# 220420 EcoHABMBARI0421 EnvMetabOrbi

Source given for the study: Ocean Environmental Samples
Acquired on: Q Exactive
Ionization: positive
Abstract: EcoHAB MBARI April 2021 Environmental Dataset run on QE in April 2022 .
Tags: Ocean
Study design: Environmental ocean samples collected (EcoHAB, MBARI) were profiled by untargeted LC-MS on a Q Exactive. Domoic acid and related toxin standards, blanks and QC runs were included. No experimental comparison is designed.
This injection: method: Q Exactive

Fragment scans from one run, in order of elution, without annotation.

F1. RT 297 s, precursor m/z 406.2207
89.0598	52
95.0491	18
107.0260	41
109.0649	17
111.0441	15
119.0854	17
123.0805	15
133.0861	42
141.0548	15
151.0518	31
151.0757	17
161.0964	17
167.0705	23
179.0704	16
184.0733	19
189.0905	15
195.0784	22
195.1012	15
205.0864	17
219.1022	16
233.0814	16
247.0961	16
251.0907	17
261.1126	16
265.1069	16
279.1226	20
293.1024	22
311.1129	26
325.1306	26
339.1065	26
353.1197	24
357.1183	16
371.1401	31
388.1774	18
389.1604	23
406.2240	100

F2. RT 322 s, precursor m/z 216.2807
104.0707	29
142.1592	100

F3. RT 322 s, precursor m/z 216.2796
104.0706	30
142.1591	100

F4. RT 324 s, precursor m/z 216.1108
104.0707	30
142.1592	100

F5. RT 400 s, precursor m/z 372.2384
83.0495	32
95.0855	31
109.1014	32
119.0855	36
175.1479	37
189.0912	41
203.0706	31
203.1066	37
217.0858	42
217.1223	38
228.1964	46
231.1020	47
235.0967	48
245.0806	45
245.1184	52
249.1130	42
249.1499	38
259.1328	59
263.0920	47
263.1266	38
277.1073	74
277.1433	86
291.1594	43
295.1180	57
295.1541	48
305.1021	49
305.1385	73
309.1333	42
309.1700	72
319.1545	55
323.1125	86
323.1494	72
337.1277	75
337.1650	100
355.1405	46
355.1733	44

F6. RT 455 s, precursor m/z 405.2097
79.0545	69
91.0544	68
93.0698	50
95.0493	53
105.0704	100
107.0855	75
109.0649	57
109.1012	52
119.0857	53
121.0649	56
121.1013	58
123.0807	54
129.0703	53
131.0856	81
133.1013	92
135.0443	51
135.0805	63
137.0600	52
143.0859	52
145.0649	49
145.1012	45
147.0807	67
147.1174	55
149.0971	51
151.0754	71
163.0748	53
174.1283	96
177.0912	52
181.0496	100
191.0706	97
203.0443	69
225.0917	51
309.1493	48
327.1604	56
373.1661	52
387.1801	65

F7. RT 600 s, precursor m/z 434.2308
79.0544	69
81.0702	94
83.0493	39
85.0649	36
91.0543	60
93.0700	93
95.0492	55
95.0857	73
97.0650	51
99.0442	93
101.0598	54
105.0700	51
107.0856	65
111.0442	100
113.0597	73
117.0698	49
119.0857	80
121.0650	39
121.1013	37
125.0599	53
129.0549	76
129.0697	39
131.0709	42
131.0857	82
133.1012	46
135.1170	69
137.0598	43
141.0545	36
143.0854	41
145.1012	42
157.1013	37
159.1171	44
173.1326	63
185.0808	47
209.1097	40
225.1043	53

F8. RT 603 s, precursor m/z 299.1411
79.0545	35
81.0338	44
81.0701	47
85.0285	47
91.0543	59
93.0700	47
95.0856	37
105.0699	72
107.0493	50
107.0856	37
109.1014	31
111.0442	32
115.0392	100
117.0699	47
119.0857	39
129.0700	57
131.0857	65
133.1013	60
143.0858	58
145.1013	44
157.1014	38
159.0806	36
167.0856	31
169.1014	48
171.1170	97
185.1324	48
189.1275	32
197.1321	30
213.1277	49
225.1043	61
229.1227	32
231.1384	69
239.1427	42
243.0658	32
267.1145	90
281.1897	37
